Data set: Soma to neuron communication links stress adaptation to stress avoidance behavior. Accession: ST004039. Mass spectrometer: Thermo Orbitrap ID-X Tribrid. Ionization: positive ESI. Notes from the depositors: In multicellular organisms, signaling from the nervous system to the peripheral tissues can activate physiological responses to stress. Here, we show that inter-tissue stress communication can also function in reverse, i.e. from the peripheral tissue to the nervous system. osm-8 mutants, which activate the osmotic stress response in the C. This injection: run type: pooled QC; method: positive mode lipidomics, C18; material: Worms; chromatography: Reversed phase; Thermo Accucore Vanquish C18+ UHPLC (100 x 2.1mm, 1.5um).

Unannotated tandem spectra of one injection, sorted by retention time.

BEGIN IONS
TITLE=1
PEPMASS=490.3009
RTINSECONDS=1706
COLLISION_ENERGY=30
59.0603 42
66.9506 28
88.1119 100
251.7496 33
428.7341 34
END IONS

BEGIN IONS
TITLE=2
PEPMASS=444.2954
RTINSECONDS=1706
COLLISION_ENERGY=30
88.1121 100
102.1276 46
123.0799 40
391.9354 49
END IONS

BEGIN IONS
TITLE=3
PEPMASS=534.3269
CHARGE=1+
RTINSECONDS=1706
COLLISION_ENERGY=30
59.0605 100
62.0790 68
88.1123 59
385.1000 63
END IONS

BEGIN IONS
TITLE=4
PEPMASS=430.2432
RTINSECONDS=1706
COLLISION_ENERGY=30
74.0965 65
88.1121 100
164.9478 44
220.4231 49
423.6487 46
END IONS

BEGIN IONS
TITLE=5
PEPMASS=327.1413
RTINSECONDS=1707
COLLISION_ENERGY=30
52.1907 100
88.0478 81
100.6840 78
150.3871 79
156.1760 77
168.2512 89
169.0857 81
194.6179 84
206.3962 94
END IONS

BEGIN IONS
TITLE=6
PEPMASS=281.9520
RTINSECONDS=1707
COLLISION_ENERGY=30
59.9774 18
104.9921 100
175.4846 17
END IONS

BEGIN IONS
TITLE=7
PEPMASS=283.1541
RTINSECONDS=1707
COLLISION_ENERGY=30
93.9963 76
109.0644 95
145.0022 100
197.8141 80
244.2286 85
END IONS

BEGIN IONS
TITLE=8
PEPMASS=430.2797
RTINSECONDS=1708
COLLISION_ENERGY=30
59.7000 33
70.1597 31
74.7636 30
88.1119 100
92.1054 38
266.7237 34
END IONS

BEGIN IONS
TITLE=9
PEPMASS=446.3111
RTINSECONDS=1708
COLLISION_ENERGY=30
59.0601 23
88.1120 100
99.0439 28
141.0733 19
END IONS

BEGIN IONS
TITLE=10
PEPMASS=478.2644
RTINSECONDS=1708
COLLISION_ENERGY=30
99.0442 100
232.7671 87
349.2567 87
423.0659 92
END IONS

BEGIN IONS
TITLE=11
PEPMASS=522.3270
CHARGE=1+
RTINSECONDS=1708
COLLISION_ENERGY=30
88.1118 78
97.0645 100
113.0593 63
124.0814 70
END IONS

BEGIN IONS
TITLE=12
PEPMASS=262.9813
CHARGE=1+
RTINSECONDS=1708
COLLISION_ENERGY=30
69.9092 18
69.9138 22
92.1206 17
104.9922 100
109.9770 20
132.1389 25
214.0193 20
END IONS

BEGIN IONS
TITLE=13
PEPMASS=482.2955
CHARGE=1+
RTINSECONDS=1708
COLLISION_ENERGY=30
54.9379 70
96.9245 71
97.0645 100
417.9045 67
429.0794 70
END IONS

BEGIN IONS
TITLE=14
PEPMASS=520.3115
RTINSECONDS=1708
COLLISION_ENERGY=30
88.1120 96
97.0650 100
END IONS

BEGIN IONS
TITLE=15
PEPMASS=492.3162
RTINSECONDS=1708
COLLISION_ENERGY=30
94.2078 79
97.0650 100
117.8557 100
127.8776 78
END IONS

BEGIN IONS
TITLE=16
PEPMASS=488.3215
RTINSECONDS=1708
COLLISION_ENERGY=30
70.6019 54
88.1118 100
150.7225 64
434.2945 61
END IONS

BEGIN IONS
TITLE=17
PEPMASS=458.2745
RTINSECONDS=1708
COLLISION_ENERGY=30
79.6981 47
88.1117 100
99.5268 41
337.1506 47
END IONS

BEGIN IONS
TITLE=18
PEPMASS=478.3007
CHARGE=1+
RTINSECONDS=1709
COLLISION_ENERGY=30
59.0602 93
88.1119 98
97.0653 100
108.8649 69
132.1568 75
142.0212 70
157.8318 65
188.9736 67
END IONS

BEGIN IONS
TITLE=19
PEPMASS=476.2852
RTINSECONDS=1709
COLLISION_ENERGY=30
59.0604 72
74.0965 65
88.1123 100
113.0591 81
123.0802 68
251.8411 69
END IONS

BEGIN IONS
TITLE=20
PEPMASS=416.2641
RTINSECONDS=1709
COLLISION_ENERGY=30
71.6734 40
74.0962 38
88.1120 100
88.9288 41
154.6449 44
END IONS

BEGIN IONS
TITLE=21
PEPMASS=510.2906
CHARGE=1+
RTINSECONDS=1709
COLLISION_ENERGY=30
55.8115 87
66.2589 100
80.9997 84
101.4155 79
179.2469 75
274.1389 87
297.5587 80
339.5479 75
421.5443 80
END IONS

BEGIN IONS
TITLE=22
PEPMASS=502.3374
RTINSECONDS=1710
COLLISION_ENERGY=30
59.0602 87
88.1121 100
126.9585 71
183.0336 57
449.8966 75
END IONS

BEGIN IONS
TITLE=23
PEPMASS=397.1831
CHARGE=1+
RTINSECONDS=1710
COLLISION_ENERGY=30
55.0545 94
81.8795 73
100.8868 100
191.7909 77
237.9827 66
395.2848 82
END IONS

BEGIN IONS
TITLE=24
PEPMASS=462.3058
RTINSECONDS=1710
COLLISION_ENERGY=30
88.1123 100
95.0852 54
97.0648 83
102.1276 63
123.0799 52
END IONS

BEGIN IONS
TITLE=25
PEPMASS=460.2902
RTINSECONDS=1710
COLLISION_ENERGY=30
88.1119 100
102.1279 64
136.7731 49
155.3508 47
258.7618 47
END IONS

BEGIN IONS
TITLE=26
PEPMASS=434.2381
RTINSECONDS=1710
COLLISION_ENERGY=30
59.0604 46
74.0964 65
88.1119 100
99.0441 52
197.8877 43
272.1258 54
END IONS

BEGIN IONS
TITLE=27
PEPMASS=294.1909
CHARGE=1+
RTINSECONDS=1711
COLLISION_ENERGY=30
54.1413 86
60.8901 85
88.8447 83
129.4822 100
190.7572 91
253.9414 88
275.6910 96
END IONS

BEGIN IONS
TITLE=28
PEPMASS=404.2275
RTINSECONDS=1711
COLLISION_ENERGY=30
74.0964 78
88.1120 100
123.0806 48
206.0436 36
END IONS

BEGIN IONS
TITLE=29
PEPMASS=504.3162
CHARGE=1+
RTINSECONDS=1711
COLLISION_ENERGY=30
83.0105 67
88.1114 100
94.9598 55
99.0440 67
113.0597 64
123.0803 75
END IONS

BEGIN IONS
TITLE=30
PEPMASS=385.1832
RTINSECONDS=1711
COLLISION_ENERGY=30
59.0603 53
97.0647 49
123.0415 100
211.2098 46
341.9881 47
END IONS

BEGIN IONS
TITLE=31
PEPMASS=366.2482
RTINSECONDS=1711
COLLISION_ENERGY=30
60.6394 65
62.6844 68
64.4867 70
80.4680 56
97.0644 100
261.8611 72
333.2985 93
END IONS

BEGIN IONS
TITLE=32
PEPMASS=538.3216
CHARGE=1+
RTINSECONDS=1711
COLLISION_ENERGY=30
63.3557 86
99.0440 100
109.6337 86
145.4870 82
267.5369 90
322.0872 91
465.8956 88
END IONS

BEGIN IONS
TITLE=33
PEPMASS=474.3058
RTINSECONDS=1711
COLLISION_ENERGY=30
74.0962 61
88.1118 100
94.9957 54
370.0002 54
END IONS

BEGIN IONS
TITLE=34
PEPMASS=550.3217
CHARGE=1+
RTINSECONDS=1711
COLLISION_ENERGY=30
84.0695 76
97.0642 100
108.1313 88
140.9849 92
END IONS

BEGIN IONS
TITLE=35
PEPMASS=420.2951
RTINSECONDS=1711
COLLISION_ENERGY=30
59.0603 82
74.0960 100
81.9896 61
88.1122 87
99.0437 80
113.0593 64
138.8692 61
END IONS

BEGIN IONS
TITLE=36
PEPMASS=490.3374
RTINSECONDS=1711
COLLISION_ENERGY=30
59.0602 56
82.9175 50
88.1121 100
97.0644 59
99.0438 44
120.0618 48
225.0051 53
END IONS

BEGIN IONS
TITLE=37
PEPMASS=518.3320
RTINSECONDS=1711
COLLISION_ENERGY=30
77.6583 89
83.8332 100
130.1984 77
135.5925 79
248.8072 89
290.8866 94
END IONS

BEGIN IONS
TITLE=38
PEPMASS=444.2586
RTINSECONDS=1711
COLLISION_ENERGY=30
88.1116 100
93.0069 67
120.0962 69
123.0797 77
263.1153 79
END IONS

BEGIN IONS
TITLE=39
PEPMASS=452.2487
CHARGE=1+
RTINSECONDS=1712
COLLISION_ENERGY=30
59.0603 100
60.8977 94
201.8450 91
207.9921 100
348.3996 99
END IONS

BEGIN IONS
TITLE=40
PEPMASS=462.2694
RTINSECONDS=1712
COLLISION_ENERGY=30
87.0541 31
88.1119 100
97.0647 35
99.0439 65
123.0800 31
236.2501 31
END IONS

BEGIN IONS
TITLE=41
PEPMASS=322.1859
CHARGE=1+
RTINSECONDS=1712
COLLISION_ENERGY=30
94.9988 73
99.0441 100
222.2314 71
224.9915 82
END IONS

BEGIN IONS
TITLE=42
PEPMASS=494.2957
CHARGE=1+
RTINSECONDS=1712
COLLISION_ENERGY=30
84.0300 100
103.1134 80
241.9256 83
299.9764 81
END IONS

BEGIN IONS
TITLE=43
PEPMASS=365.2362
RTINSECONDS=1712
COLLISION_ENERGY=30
53.7531 100
60.5817 82
72.4927 88
76.8002 89
83.2034 93
161.4879 94
189.2043 93
END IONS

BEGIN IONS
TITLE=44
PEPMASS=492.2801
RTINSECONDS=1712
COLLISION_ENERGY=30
59.0603 100
74.0963 56
99.0439 62
234.0819 62
END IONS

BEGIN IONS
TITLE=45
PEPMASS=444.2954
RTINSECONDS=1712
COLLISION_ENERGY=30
71.0003 51
88.1121 100
160.9281 46
168.8576 57
337.4082 56
424.9637 46
END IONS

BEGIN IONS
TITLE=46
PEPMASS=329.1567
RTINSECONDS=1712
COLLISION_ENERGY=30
59.7532 84
67.3019 100
79.3304 94
END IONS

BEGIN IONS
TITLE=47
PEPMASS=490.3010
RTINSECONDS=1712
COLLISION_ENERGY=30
59.0601 41
74.0964 40
88.1120 100
99.0441 63
157.9182 36
209.2473 37
280.6951 32
326.0462 38
332.8581 34
END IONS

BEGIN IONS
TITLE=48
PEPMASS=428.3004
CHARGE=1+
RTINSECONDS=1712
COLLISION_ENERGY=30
60.3535 90
71.5547 93
106.3037 100
123.0801 83
287.0019 95
END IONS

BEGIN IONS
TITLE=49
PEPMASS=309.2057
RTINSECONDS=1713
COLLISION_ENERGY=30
72.2554 74
110.4432 78
123.3136 100
END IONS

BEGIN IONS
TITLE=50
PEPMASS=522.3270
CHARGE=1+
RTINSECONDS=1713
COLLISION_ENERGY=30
56.0823 75
66.6504 68
84.3868 84
86.5598 69
88.9938 70
99.0445 100
103.3726 83
104.5038 72
END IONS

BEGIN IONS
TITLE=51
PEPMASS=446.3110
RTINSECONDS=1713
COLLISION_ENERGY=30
74.0968 30
88.1121 100
102.1277 51
152.0903 28
169.0874 31
END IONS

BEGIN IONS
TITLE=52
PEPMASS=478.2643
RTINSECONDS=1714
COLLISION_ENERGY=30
60.9350 95
85.1127 96
97.0646 100
188.8436 85
425.7538 83
END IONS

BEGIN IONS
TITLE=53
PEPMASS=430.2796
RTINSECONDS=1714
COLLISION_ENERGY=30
83.8753 30
88.1121 100
157.4173 34
185.2228 30
END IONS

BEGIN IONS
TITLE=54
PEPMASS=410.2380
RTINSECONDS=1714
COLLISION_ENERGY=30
65.5851 89
69.5193 82
77.5519 92
97.0650 94
102.8146 99
188.6726 91
215.5948 84
221.0672 96
235.0771 100
END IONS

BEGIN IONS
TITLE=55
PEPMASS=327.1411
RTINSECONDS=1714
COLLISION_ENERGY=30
57.6065 90
61.2405 100
66.1485 89
67.2799 96
75.8399 94
85.4256 86
86.1081 86
111.7290 82
159.2654 83
192.2306 82
235.2697 89
END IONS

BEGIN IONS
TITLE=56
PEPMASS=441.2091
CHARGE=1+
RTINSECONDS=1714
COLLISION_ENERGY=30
82.1859 91
192.0934 100
207.0628 80
241.1351 88
356.4615 94
END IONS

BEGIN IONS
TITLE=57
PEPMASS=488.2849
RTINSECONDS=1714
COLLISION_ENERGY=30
77.9068 58
82.8701 46
88.1117 100
348.3890 54
381.2751 50
END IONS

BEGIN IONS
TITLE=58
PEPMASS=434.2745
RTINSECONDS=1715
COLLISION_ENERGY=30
74.0964 91
88.1120 100
97.0649 52
116.8814 40
116.9170 40
202.0659 33
242.7759 39
END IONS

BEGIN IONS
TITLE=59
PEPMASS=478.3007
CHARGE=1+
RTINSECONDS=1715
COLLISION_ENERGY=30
59.0603 77
88.1124 50
97.0649 65
99.0440 100
116.0256 48
157.8132 44
317.2186 47
413.7200 52
END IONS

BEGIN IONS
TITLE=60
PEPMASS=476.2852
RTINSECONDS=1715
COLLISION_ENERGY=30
59.0602 100
113.0597 87
136.8576 51
456.1985 49
END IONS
